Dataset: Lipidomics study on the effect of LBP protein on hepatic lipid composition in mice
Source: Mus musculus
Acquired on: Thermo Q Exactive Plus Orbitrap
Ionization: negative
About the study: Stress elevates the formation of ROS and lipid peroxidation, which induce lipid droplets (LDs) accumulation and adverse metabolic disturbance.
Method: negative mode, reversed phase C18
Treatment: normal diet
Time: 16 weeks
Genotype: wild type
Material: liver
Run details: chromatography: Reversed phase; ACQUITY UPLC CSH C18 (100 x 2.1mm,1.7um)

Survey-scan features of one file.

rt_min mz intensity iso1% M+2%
5.56 588.834 4.8e4 - -
5.56 523.086 4.7e4 - -
5.56 511.850 3.7e4 - -
5.59 300.900 6.7e4 - -
5.59 244.886 3.8e4 - -
5.59 478.848 3.7e4 - -
5.59 209.116 3.4e4 - -
5.59 264.933 3.4e4 - -
5.61 686.834 4.8e4 - -
5.61 411.878 4.4e4 - -
5.61 245.101 3.4e4 - -
5.63 534.883 3.2e4 - -
5.66 334.895 3.2e4 - -
5.68 379.919 5.2e4 - -
5.70 390.867 4.2e4 - -
5.72 472.831 1.7e5 - -
5.72 258.914 1.6e5 - -
5.72 307.854 6.9e4 - -
5.74 520.832 3.4e4 - -
5.81 536.819 4.3e4 - -
5.81 496.946 4.0e4 - -
5.81 514.816 3.5e4 - -
5.81 580.862 3.4e4 - -
5.81 653.460 3.2e4 - -
5.81 770.797 3.2e4 - -
5.83 566.834 7.9e4 - -
5.83 780.821 3.2e4 - -
5.86 472.830 1.1e5 - -
5.86 676.794 3.7e4 - -
5.86 588.427 3.6e4 - -
5.88 588.688 5.4e4 - -
5.88 624.422 4.4e4 - -
5.88 494.614 4.1e4 - -
5.90 933.485 1.4e5 59 -
5.90 1001.472 6.6e4 - -
5.92 375.875 5.1e4 - -
5.92 301.541 3.3e4 - -
5.95 328.056 3.4e4 - -
5.97 424.909 6.8e4 - -
5.97 656.817 4.9e4 - -
